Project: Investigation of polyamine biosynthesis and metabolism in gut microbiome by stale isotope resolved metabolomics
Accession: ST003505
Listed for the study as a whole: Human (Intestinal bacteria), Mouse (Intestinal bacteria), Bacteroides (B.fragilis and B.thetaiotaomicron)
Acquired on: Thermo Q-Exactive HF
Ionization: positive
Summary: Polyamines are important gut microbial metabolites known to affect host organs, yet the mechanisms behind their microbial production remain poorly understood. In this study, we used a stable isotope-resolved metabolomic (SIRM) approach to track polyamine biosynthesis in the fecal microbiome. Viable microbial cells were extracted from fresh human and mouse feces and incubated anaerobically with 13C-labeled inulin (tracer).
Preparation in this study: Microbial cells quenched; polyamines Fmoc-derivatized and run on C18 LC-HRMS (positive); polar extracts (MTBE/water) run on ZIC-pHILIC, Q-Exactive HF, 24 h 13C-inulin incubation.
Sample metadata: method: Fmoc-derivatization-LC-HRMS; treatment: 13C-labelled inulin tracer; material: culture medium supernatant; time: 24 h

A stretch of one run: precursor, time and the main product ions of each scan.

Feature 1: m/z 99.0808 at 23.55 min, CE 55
- ABUNDANT [> 20 %]: 80.576	93.569	69.748	69.607	67.649	63.431

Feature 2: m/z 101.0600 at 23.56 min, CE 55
- ABUNDANT [> 20 %]: 59.447	53.349	90.395	65.735	55.692	60.863	53.849

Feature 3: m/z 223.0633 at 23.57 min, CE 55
- ABUNDANT [> 20 %]: 155.188	71.828	57.411	54.979	102.413	106.090	51.424	57.536

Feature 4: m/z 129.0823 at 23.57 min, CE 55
- ABUNDANT [> 20 %]: 58.538	62.144	80.446

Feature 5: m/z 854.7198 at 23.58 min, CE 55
- ABUNDANT [> 20 %]: 687.713	630.074	322.095	162.594	102.641	95.485	80.690	122.632	121.383	166.311

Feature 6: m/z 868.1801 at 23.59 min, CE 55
- ABUNDANT [> 20 %]: 204.993	159.083	101.117	111.007	65.994

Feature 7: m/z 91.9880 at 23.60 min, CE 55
- ABUNDANT [> 20 %]: 53.520	83.677	55.175

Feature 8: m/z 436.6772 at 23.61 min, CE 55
- ABUNDANT [> 20 %]: 414.793	373.905	194.999	378.675	222.217	61.002	83.042

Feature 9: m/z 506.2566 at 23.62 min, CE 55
- ABUNDANT [> 20 %]: 72.706	330.622	84.061	233.549	169.510	170.485	100.682	63.927	90.586	103.459	52.394

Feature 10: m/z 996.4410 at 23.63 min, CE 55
- ABUNDANT [> 20 %]: 758.089	199.857	111.216	370.069

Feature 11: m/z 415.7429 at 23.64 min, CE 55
- ABUNDANT [> 20 %]: 121.066	351.151	201.044	123.907

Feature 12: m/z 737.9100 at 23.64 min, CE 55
- ABUNDANT [> 20 %]: 604.983	482.846	608.382	245.181	99.132	102.025

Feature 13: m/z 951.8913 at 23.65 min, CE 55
- ABUNDANT [> 20 %]: 375.748	298.746	134.955	76.051

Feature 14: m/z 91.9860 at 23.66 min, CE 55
- ABUNDANT [> 20 %]: 71.309	74.058	89.624	59.099

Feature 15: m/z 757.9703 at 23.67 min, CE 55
- ABUNDANT [> 20 %]: 537.855	312.345	236.609	74.235

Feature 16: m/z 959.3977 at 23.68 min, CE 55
- ABUNDANT [> 20 %]: 788.500	130.956	621.641	457.254	442.495	69.004

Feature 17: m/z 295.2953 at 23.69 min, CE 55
- ABUNDANT [> 20 %]: 232.422	104.409	197.740	90.174	65.090	75.524	111.248	96.764	60.370	69.056

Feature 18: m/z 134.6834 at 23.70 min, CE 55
- ABUNDANT [> 20 %]: 77.452	71.484	53.915	77.457	59.638

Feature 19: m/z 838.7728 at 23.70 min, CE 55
- ABUNDANT [> 20 %]: 196.418	162.302	125.820	215.043	65.896	59.204

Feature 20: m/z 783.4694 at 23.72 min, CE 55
- ABUNDANT [> 20 %]: 612.690	548.475	508.765	182.023

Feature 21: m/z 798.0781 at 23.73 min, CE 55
- ABUNDANT [> 20 %]: 426.925	512.148	278.868	468.147	159.154

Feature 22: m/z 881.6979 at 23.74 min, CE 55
- ABUNDANT [> 20 %]: 176.604	155.585	450.930	208.191	92.151	106.501	167.697	115.693	73.364

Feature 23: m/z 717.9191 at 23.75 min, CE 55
- ABUNDANT [> 20 %]: 681.157	113.972	149.993	213.799	150.856	540.300	83.011

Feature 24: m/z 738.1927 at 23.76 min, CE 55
- ABUNDANT [> 20 %]: 144.978	568.167	415.268	192.167	112.089	66.015	81.088

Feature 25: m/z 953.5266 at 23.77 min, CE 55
- ABUNDANT [> 20 %]: 694.451	96.420	122.482	132.187	294.480	77.354	91.656	123.676	87.957

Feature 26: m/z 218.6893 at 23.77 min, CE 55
- ABUNDANT [> 20 %]: 142.122	182.710	86.953	86.444	77.119

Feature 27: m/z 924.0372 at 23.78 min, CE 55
- ABUNDANT [> 20 %]: 685.905	149.197	396.433	383.866	209.254	295.128	72.979	263.320

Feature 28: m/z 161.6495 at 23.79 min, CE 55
- ABUNDANT [> 20 %]: 89.827	125.538	88.956	67.584	69.886	73.154	50.299

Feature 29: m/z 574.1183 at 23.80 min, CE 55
- ABUNDANT [> 20 %]: 173.053	62.514	133.192	141.286	138.980	54.447	63.387

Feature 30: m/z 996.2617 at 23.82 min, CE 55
- ABUNDANT [> 20 %]: 397.261	247.805	191.910	144.045	141.130	83.104

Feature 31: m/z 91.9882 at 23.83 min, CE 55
- ABUNDANT [> 20 %]: 90.484	83.591	77.636	51.301	68.520	67.135	61.839

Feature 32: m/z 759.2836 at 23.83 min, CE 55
- ABUNDANT [> 20 %]: 81.213	82.706	224.549	215.348	203.430	212.770	198.482	94.716	123.155	56.958	55.860	59.308

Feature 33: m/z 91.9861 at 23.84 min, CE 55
- ABUNDANT [> 20 %]: 82.875	72.692	72.061	76.690	55.496

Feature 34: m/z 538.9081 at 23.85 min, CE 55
- ABUNDANT [> 20 %]: 62.926	321.907	157.101	171.086

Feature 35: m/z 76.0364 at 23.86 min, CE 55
- ABUNDANT [> 20 %]: 61.315	69.583	63.514	66.399	73.340	60.765	69.817	53.782	73.073	68.731	61.094	70.123	50.058	63.769	52.538	51.303	69.230	73.934

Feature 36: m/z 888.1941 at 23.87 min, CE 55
- ABUNDANT [> 20 %]: 740.388	297.189	650.276	166.096	110.946

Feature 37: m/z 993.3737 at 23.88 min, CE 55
- ABUNDANT [> 20 %]: 571.457	270.918	95.980	241.876

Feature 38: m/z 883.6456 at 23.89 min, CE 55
- ABUNDANT [> 20 %]: 621.846	96.936	65.976	84.385

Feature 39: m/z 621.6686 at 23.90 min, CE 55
- ABUNDANT [> 20 %]: 152.893	168.026	224.012	62.948	51.909

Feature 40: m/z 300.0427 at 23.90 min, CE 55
- ABUNDANT [> 20 %]: 244.132	163.028	70.791	123.443	52.116	61.137	50.597

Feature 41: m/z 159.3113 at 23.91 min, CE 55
- ABUNDANT [> 20 %]: 108.905	89.680	96.636	54.254	79.713	56.107

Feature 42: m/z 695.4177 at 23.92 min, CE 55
- ABUNDANT [> 20 %]: 366.573	131.478	163.690	332.624	67.665	109.441	59.233

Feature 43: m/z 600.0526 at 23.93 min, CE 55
- ABUNDANT [> 20 %]: 371.347	143.869	439.204	80.944	154.079

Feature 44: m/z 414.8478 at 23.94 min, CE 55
- ABUNDANT [> 20 %]: 136.747	264.502	136.438	83.773	251.231	124.647	238.507	90.899	55.937	51.746

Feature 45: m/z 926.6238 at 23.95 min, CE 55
- ABUNDANT [> 20 %]: 888.627	480.005	313.350	143.942	148.949

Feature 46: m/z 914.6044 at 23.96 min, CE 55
- ABUNDANT [> 20 %]: 486.159	669.170	174.017	123.994

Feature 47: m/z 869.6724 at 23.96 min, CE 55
- ABUNDANT [> 20 %]: 241.006	367.289	155.161	89.003

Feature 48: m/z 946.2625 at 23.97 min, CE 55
- ABUNDANT [> 20 %]: 940.287	386.716	370.403	328.040	341.306	185.813	260.893

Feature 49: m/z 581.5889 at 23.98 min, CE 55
- ABUNDANT [> 20 %]: 496.156	412.948	297.018	377.929	326.178	71.909

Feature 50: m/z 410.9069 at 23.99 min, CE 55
- ABUNDANT [> 20 %]: 79.329	123.358	82.247	79.364	80.644	113.123	177.861	57.012	63.782

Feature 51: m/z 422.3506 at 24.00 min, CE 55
- ABUNDANT [> 20 %]: 215.408	347.996	156.218	73.514	187.587	107.950	302.537	140.635	61.746	89.178	78.701	59.695

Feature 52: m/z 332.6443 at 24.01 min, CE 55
- ABUNDANT [> 20 %]: 235.905	69.916	112.073	158.089	89.108

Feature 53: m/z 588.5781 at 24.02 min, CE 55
- ABUNDANT [> 20 %]: 488.127	415.107	189.025	72.062

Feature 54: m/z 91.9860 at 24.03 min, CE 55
- ABUNDANT [> 20 %]: 73.518	57.421	51.605

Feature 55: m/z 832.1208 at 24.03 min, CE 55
- ABUNDANT [> 20 %]: 149.855	555.381	266.020	197.772	543.783	180.125

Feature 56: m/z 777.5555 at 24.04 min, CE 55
- ABUNDANT [> 20 %]: 321.706	555.315	185.949	260.000	82.090

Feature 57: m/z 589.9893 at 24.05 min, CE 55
- ABUNDANT [> 20 %]: 349.681	555.034	168.407	314.542	315.151	118.563	148.220	57.427	62.247

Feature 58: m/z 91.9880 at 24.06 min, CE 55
- ABUNDANT [> 20 %]: 73.322	53.884

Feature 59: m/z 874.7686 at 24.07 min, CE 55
- ABUNDANT [> 20 %]: 747.451	599.520	586.267	658.741

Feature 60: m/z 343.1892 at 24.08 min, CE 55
- ABUNDANT [> 20 %]: 325.402	202.997	125.868	119.925	54.079
